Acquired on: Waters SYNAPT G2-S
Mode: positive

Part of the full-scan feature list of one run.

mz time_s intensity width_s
414.004 232 5.1e2 11
225.122 232 5.0e2 7
209.128 233 2.2e3 4
180.101 233 7.3e2 4
170.063 234 9.5e2 4
145.133 234 9.3e2 4
128.107 234 4.7e2 4
274.118 235 2.2e3 4
133.076 235 1.3e3 19
230.129 235 1.0e3 3
152.071 235 9.4e2 5
110.060 235 5.2e2 20
119.061 235 4.1e2 4
159.112 236 4.7e2 4
287.159 237 5.2e2 12
218.139 238 1.1e3 5
109.102 238 4.8e2 15
514.530 238 4.4e2 14
168.149 239 9.8e2 5
189.018 239 4.7e2 20
220.144 240 8.5e2 4
159.120 240 4.9e2 14
114.091 241 1.5e3 5
254.160 242 2.0e3 5
346.222 242 1.8e3 7
163.969 242 7.0e2 20
398.018 242 5.0e2 19
124.112 242 5.0e2 6
751.093 242 4.6e2 10
284.330 244 9.6e2 24
398.026 244 7.8e2 21
124.024 244 7.0e2 13
413.998 244 6.7e2 15
288.982 244 6.1e2 19
391.208 244 5.2e2 6
279.094 244 4.1e2 15
148.097 245 1.8e3 16
161.100 245 6.8e2 11
160.037 245 6.2e2 12
209.117 245 5.6e2 10
150.058 245 5.2e2 11
260.148 246 2.3e3 7
279.133 246 7.1e2 16
166.098 246 6.9e2 14
143.030 246 5.0e2 18
116.047 246 4.6e2 8
183.113 246 4.4e2 8
133.032 247 9.8e2 15
124.087 247 6.8e2 12
236.023 247 5.8e2 11
305.185 247 5.6e2 7
220.045 247 5.3e2 11
206.117 247 5.2e2 6
136.039 248 7.5e2 12
120.045 248 5.1e2 11
228.169 248 4.4e2 5
138.332 248 4.3e2 7
240.268 248 4.1e2 22
239.139 249 2.0e3 7
220.118 249 1.2e3 8
187.075 249 4.4e2 5
202.107 249 4.3e2 7
181.060 249 4.2e2 9
174.112 250 2.2e3 12
212.103 250 2.1e3 16
204.122 250 2.0e3 6
262.164 250 9.3e2 12
319.199 250 9.2e2 3
241.154 250 6.4e2 12
384.274 250 6.3e2 10
188.128 250 5.0e2 6
273.006 250 4.7e2 23
431.096 251 8.8e2 6
255.063 251 6.0e2 6
100.076 251 5.0e2 3
539.019 251 4.2e2 3
132.021 252 1.9e3 5
427.134 252 9.5e2 5
225.123 253 1.1e3 6
288.015 253 1.1e3 5
625.850 253 5.8e2 4
237.987 253 4.1e2 5
198.053 254 2.1e3 7
560.856 254 1.6e3 4
462.879 254 1.1e3 3
444.161 254 9.7e2 6
388.938 254 8.7e2 4
378.981 254 8.6e2 5
307.045 254 7.4e2 4
465.090 254 5.8e2 5
212.068 254 5.2e2 9
294.929 254 4.9e2 7
782.842 254 4.8e2 4
176.875 255 2.1e3 8
715.853 255 1.4e3 4
658.832 255 1.4e3 5
758.806 255 1.4e3 5
179.982 255 1.2e3 6
278.951 255 1.1e3 9
392.905 255 1.1e3 9
